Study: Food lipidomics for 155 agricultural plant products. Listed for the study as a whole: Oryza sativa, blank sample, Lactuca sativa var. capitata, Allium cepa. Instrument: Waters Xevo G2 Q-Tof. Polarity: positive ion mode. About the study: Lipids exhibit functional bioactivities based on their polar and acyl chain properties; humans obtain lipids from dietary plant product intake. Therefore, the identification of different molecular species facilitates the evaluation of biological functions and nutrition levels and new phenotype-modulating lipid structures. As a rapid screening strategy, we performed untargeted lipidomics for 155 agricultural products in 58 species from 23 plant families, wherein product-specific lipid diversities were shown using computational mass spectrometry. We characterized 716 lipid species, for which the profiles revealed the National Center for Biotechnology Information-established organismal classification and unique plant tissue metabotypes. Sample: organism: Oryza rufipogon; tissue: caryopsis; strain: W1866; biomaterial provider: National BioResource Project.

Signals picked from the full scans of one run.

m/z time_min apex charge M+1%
171.1508 1.29 1.0e3 - -
211.1105 1.29 8.6e2 - -
199.1346 1.29 6.8e2 - -
195.1022 1.29 6.5e2 - -
259.1916 1.30 1.8e3 - -
280.2653 1.30 1.2e3 - -
301.1396 1.30 1.2e3 - -
391.2816 1.30 1.0e3 - -
223.1351 1.30 7.8e2 - -
260.1550 1.31 1.1e3 - -
209.0802 1.31 6.4e2 - -
262.1679 1.32 8.3e2 - -
297.2387 1.34 6.6e2 - -
239.1659 1.34 6.0e2 - -
247.2270 1.34 5.9e2 - -
246.1724 1.35 1.0e3 - -
211.0941 1.35 8.9e2 - -
255.2005 1.35 7.9e2 - -
127.0745 1.35 7.5e2 - -
199.1743 1.35 7.1e2 - -
255.2322 1.36 6.5e2 - -
239.2003 1.38 8.0e2 - -
185.1189 1.39 1.4e3 - -
353.2648 1.39 9.9e2 - -
283.2595 1.39 9.7e2 - -
225.1145 1.40 1.0e3 - -
318.1930 1.40 9.3e2 - -
153.0899 1.40 8.4e2 - -
272.1522 1.40 7.6e2 - -
187.1304 1.40 7.1e2 - -
165.0889 1.40 5.9e2 - -
468.2165 1.41 1.0e3 - -
283.1541 1.41 8.3e2 - -
139.0773 1.41 7.7e2 - -
255.1253 1.41 7.6e2 - -
193.1495 1.41 6.3e2 - -
229.1464 1.41 1.1e3 - -
271.1515 1.41 8.7e2 - -
295.1872 1.41 6.2e2 - -
229.1431 1.42 1.4e3 - -
155.1072 1.42 1.4e3 - -
171.1029 1.42 1.1e3 - -
391.2845 1.42 9.7e2 - -
269.1756 1.42 8.9e2 - -
169.1218 1.42 7.7e2 - -
171.1474 1.42 7.5e2 - -
225.1454 1.42 6.9e2 - -
280.1602 1.43 1.2e3 - -
151.0972 1.43 8.5e2 - -
109.1031 1.43 7.3e2 - -
245.1395 1.43 7.1e2 - -
237.1853 1.43 6.6e2 - -
280.2355 1.43 5.9e2 - -
195.1370 1.44 1.3e3 - -
227.2021 1.44 9.1e2 - -
195.1025 1.44 7.0e2 - -
213.1121 1.45 1.4e3 - -
241.1467 1.45 8.8e2 - -
134.1190 1.45 8.7e2 - -
225.1869 1.45 7.2e2 - -
476.2773 1.45 6.3e2 - -
195.1186 1.45 5.9e2 - -
317.2051 1.45 1.5e3 - -
246.1702 1.45 1.1e3 - -
260.1530 1.45 1.0e3 - -
197.1181 1.45 9.4e2 - -
244.1544 1.45 8.7e2 - -
353.2677 1.45 6.8e2 - -
253.2155 1.45 6.7e2 - -
279.1906 1.45 6.0e2 - -
296.2229 1.45 5.9e2 - -
170.1289 1.46 1.8e3 - -
188.9570 1.46 1.4e3 - -
119.0911 1.46 8.5e2 - -
247.2258 1.46 7.4e2 - -
129.1038 1.46 7.2e2 - -
171.1506 1.46 1.3e3 - -
253.1800 1.46 9.6e2 - -
211.0976 1.46 7.4e2 - -
195.1233 1.47 7.4e2 - -
183.1359 1.47 6.9e2 - -
197.1511 1.47 6.0e2 - -
146.9833 1.48 9.5e2 - -
255.1961 1.48 7.7e2 - -
267.1620 1.48 7.7e2 - -
169.1216 1.48 7.5e2 - -
195.1414 1.48 7.2e2 - -
526.4322 1.48 6.4e2 - -
302.2010 1.50 9.1e2 - -
253.1396 1.50 8.5e2 - -
115.0761 1.50 8.5e2 - -
179.1439 1.50 7.7e2 - -
213.1505 1.50 7.2e2 - -
137.0965 1.50 6.7e2 - -
260.1498 1.51 1.2e3 - -
335.2011 1.51 1.1e3 - -
185.1165 1.51 1.1e3 - -
225.1167 1.51 8.8e2 - -
197.1561 1.51 7.6e2 - -
155.0695 1.51 6.1e2 - -
